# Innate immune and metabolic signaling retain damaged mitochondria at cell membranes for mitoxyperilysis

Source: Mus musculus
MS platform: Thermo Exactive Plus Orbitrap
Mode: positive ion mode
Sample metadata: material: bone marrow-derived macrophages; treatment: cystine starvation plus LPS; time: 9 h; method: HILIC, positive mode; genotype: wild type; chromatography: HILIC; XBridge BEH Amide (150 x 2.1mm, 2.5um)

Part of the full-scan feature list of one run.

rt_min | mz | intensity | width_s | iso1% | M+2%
42.14 | 324.2159 | 3.5e5 | 12 | - | -
42.14 | 304.2472 | 2.7e5 | 12 | - | -
42.14 | 172.1694 | 2.6e5 | 7 | - | -
42.14 | 247.2261 | 2.5e5 | 10 | - | -
42.14 | 350.3253 | 2.5e5 | 10 | - | -
42.14 | 287.2208 | 2.1e5 | 17 | - | -
42.18 | 290.2681 | 8.1e5 | 10 | - | -
42.18 | 114.0912 | 7.3e5 | 24 | - | -
42.18 | 288.2524 | 2.4e5 | 15 | - | -
42.18 | 115.1228 | 2.4e5 | 81 | - | -
42.27 | 111.0915 | 1.4e6 | 155 | 7 | -
42.27 | 124.0868 | 8.6e5 | 15 | - | -
42.27 | 113.1072 | 4.0e5 | 44 | - | -
42.31 | 153.9788 | 2.6e6 | 12 | 4 | -
42.31 | 154.9772 | 2.5e6 | 12 | - | -
42.31 | 98.5119 | 2.4e6 | 10 | - | -
42.31 | 200.9964 | 1.9e6 | 27 | - | -
42.31 | 329.9348 | 1.9e6 | 10 | - | -
42.31 | 159.9700 | 1.7e6 | 12 | - | -
42.31 | 111.9843 | 1.6e6 | 24 | - | -
42.31 | 172.9562 | 1.6e6 | 10 | - | -
42.31 | 195.0053 | 1.4e6 | 44 | 7 | -
42.31 | 196.0037 | 1.4e6 | 15 | - | -
42.31 | 131.9297 | 1.3e6 | 10 | - | -
42.31 | 171.9893 | 1.2e6 | 20 | - | -
42.31 | 288.9084 | 1.1e6 | 10 | - | -
42.31 | 172.9878 | 1.1e6 | 12 | - | -
42.31 | 154.9901 | 1.1e6 | 79 | - | -
42.31 | 114.9474 | 1.1e6 | 22 | - | -
42.31 | 113.9636 | 1.1e6 | 44 | - | -
42.31 | 156.9747 | 9.0e5 | 17 | - | -
42.31 | 139.9878 | 8.7e5 | 44 | - | -
42.31 | 110.0199 | 7.8e5 | 12 | - | -
42.31 | 153.0108 | 6.0e5 | 49 | - | -
42.31 | 149.9403 | 5.4e5 | 10 | - | -
42.31 | 198.0011 | 4.8e5 | 34 | - | -
42.31 | 174.9532 | 4.5e5 | 10 | - | -
42.31 | 214.0141 | 4.5e5 | 12 | - | -
42.31 | 174.9851 | 4.2e5 | 15 | - | -
42.31 | 213.0156 | 4.1e5 | 39 | - | -
42.31 | 173.0006 | 4.1e5 | 47 | - | -
42.31 | 277.0725 | 4.0e5 | 10 | - | -
42.31 | 190.9667 | 3.9e5 | 10 | - | -
42.31 | 141.9832 | 3.7e5 | 34 | - | -
42.31 | 530.8899 | 3.4e5 | 98 | 31 | -
42.31 | 287.9244 | 2.7e5 | 10 | - | -
42.31 | 161.9676 | 2.6e5 | 10 | - | -
42.31 | 99.5121 | 2.6e5 | 10 | - | -
42.31 | 98.9611 | 2.6e5 | 10 | - | -
42.31 | 589.9100 | 2.5e5 | 10 | - | -
42.31 | 202.9939 | 2.5e5 | 34 | - | -
42.31 | 89.5066 | 2.3e5 | 17 | - | -
42.31 | 239.0809 | 2.2e5 | 7 | - | -
42.31 | 111.0201 | 2.1e5 | 10 | - | -
42.35 | 566.9208 | 2.8e6 | 10 | 39 | 17
42.35 | 525.8946 | 1.8e6 | 10 | 35 | 16
42.35 | 584.9315 | 1.5e6 | 10 | 37 | 13
42.35 | 543.9057 | 1.1e6 | 10 | 38 | 15
42.35 | 607.9476 | 4.9e5 | 7 | 41 | 17
42.35 | 564.9265 | 4.1e5 | 7 | - | -
42.35 | 561.9154 | 4.0e5 | 7 | - | -
42.35 | 523.9002 | 3.3e5 | 7 | - | -
42.35 | 582.9371 | 2.3e5 | 7 | - | -
42.47 | 125.1072 | 1.1e6 | 20 | 8 | -
42.55 | 122.0963 | 2.7e6 | 12 | 10 | -
42.76 | 170.1285 | 1.4e6 | 143 | - | -
42.76 | 238.1907 | 6.0e5 | 15 | 13 | -
42.76 | 179.0350 | 5.1e5 | 59 | - | -
42.76 | 210.1597 | 3.9e5 | 27 | 12 | -
42.76 | 181.0332 | 2.5e5 | 56 | - | -
42.88 | 223.2164 | 2.1e5 | 15 | - | -
42.92 | 571.9162 | 5.4e5 | 116 | - | -
42.96 | 209.2009 | 6.1e5 | 12 | 13 | -
43.04 | 195.1854 | 1.7e6 | 15 | 13 | -
43.12 | 181.1696 | 1.8e6 | 12 | 12 | -
43.12 | 570.9151 | 1.7e6 | 113 | - | -
43.12 | 588.9259 | 4.5e5 | 116 | - | -
43.16 | 274.2733 | 1.8e6 | 22 | 16 | -
43.25 | 167.1540 | 2.7e6 | 17 | 10 | -
43.33 | 153.1385 | 2.2e6 | 20 | 11 | -
43.33 | 246.2421 | 8.4e5 | 17 | 15 | -
43.33 | 266.2220 | 2.8e5 | 17 | 15 | -
43.37 | 611.9408 | 3.4e5 | 126 | 34 | -
43.49 | 242.2836 | 1.0e6 | 15 | 14 | -
43.62 | 218.2110 | 3.8e5 | 17 | 14 | -
43.62 | 284.3303 | 2.9e5 | 49 | - | -
43.90 | 181.1697 | 3.9e5 | 22 | 11 | -
